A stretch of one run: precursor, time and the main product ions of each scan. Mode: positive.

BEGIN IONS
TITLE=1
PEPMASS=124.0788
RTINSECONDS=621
83.0633 100
END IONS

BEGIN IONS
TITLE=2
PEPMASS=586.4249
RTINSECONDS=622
90.9726 12
226.9513 18
282.2783 13
283.2855 12
386.8649 8
447.9129 9
538.5435 8
583.3915 100
583.8962 45
584.0630 9
584.3900 18
584.4983 8
584.8991 9
586.4270 57
END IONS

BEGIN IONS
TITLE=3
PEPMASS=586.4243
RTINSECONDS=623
90.9772 9
150.9822 7
185.8877 8
226.9526 18
283.2845 13
537.5429 9
538.5441 8
554.6916 7
583.3917 59
583.4874 10
583.8851 19
584.3514 8
584.3925 19
586.4229 100
END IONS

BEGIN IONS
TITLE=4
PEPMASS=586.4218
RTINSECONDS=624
158.9621 14
216.9341 10
226.9534 24
282.2774 19
283.2812 35
284.9425 10
299.3061 10
448.2995 12
538.5284 10
583.3958 81
583.8979 23
584.4029 41
584.7371 14
586.4259 100
END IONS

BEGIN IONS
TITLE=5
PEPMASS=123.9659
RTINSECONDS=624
83.0578 87
84.0559 39
103.1023 26
123.9661 100
END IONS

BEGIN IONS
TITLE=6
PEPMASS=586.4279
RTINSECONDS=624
80.9486 7
214.2493 7
216.9214 10
282.2842 24
283.2795 13
299.2998 6
300.3067 6
538.5529 20
539.5418 7
583.3921 40
583.8928 30
584.3990 7
584.9047 8
586.4276 100
END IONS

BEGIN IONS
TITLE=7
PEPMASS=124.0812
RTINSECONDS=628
122.9686 1
123.0920 12
123.9651 6
124.0318 1
124.0869 100
124.1683 1
END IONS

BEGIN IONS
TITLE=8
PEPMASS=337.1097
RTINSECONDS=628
134.0293 4
149.0709 4
200.0141 4
204.0252 4
222.9837 3
254.9839 4
267.1208 5
270.9566 4
289.2622 5
310.0221 4
315.2493 4
335.2725 3
337.1053 100
END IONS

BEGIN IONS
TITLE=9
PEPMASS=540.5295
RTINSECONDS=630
256.2628 4
281.2957 19
282.2800 100
283.2834 24
284.2912 3
299.3076 21
300.3102 7
310.3097 2
336.9303 2
537.5363 35
538.5377 26
END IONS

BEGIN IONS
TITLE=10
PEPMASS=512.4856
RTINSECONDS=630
90.9734 8
226.9485 19
228.2329 11
238.9609 12
243.9412 13
256.2061 7
256.2638 100
257.2704 26
283.2288 10
283.2649 67
284.2647 6
331.9462 10
510.2280 7
510.5713 12
END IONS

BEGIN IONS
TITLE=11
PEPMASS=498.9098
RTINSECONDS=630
90.9757 23
158.9662 29
212.2350 4
226.9141 7
226.9516 100
294.9355 7
362.8878 8
362.9264 15
363.9283 5
430.9120 6
496.3269 17
496.5155 14
496.8279 15
497.3295 5
END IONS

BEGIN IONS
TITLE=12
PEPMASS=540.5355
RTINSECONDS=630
256.2625 3
281.2966 28
282.2805 100
283.2823 24
284.2858 8
299.3060 22
300.3103 10
310.3127 4
311.2977 3
336.9254 5
537.4651 3
537.5375 52
538.5394 41
540.5366 23
END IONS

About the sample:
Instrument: impact
Method: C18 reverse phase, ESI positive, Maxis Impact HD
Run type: blank
Dataset: Malawi Legume Study
